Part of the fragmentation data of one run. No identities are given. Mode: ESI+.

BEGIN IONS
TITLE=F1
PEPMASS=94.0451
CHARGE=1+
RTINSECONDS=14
71.0294 100
72.0282 16
80.0346 20
81.0333 5
END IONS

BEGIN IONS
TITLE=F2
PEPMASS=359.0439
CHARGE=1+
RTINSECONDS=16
62.9821 8
132.0036 9
134.0193 5
138.0531 5
146.0192 4
160.0346 3
189.0615 2
199.9913 19
204.0248 13
226.0064 4
255.0329 8
257.0485 7
269.0486 52
270.0522 5
287.0592 14
301.0385 12
315.0542 4
359.0441 100
END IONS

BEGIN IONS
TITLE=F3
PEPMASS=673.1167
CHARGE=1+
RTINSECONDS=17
80.9480 29
82.9451 9
90.9767 10
104.9927 5
132.0037 7
135.0033 56
150.9769 4
191.0408 6
199.9912 9
203.0533 13
203.0770 7
204.0248 12
216.9227 10
226.9520 5
279.0573 5
315.0802 63
316.0838 10
337.0621 100
338.0654 13
381.0269 32
403.0079 45
404.0101 4
END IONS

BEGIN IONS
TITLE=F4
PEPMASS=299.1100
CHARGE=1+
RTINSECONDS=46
69.0702 1
77.0296 1
80.9480 1
90.8652 1
112.0996 2
163.0343 13
204.9338 2
219.0003 1
248.2503 1
254.0424 1
276.0748 1
299.1103 100
END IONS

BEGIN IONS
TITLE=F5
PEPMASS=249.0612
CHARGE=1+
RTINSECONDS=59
117.9879 4
118.0863 1
136.0623 12
232.0721 1
249.0614 100
END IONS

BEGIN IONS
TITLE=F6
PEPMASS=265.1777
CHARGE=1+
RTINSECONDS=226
67.0546 4
69.8831 4
87.0441 4
90.9765 5
95.0492 6
95.0856 5
99.0441 4
109.1015 6
110.9625 4
207.1369 6
210.8819 4
211.9554 5
235.1909 5
260.7076 5
265.1779 100
END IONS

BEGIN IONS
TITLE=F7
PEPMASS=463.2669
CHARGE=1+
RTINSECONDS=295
55.9689 1
81.0700 1
83.0855 1
90.9768 1
91.0542 1
95.0856 1
97.1013 1
99.0441 1
115.9700 1
129.0549 1
149.0597 2
187.0980 1
240.2668 1
245.2262 1
463.2667 100
END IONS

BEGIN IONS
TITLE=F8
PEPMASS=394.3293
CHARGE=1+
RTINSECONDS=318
95.0857 1
394.3293 100
END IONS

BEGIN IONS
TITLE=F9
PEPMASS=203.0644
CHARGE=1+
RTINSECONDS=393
55.0384 2
119.0606 3
121.0765 3
161.0824 3
162.0663 3
162.1031 5
163.0864 4
163.0979 4
187.0984 4
203.0645 100
END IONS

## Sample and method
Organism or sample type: Mus musculus
Mass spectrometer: Q Exactive
Study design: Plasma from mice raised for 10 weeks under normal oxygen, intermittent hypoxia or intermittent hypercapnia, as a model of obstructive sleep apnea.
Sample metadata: material: blood plasma; time: 10 weeks
Dataset: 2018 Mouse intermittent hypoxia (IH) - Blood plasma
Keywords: intermittent hypoxia, Blood plasma
MassIVE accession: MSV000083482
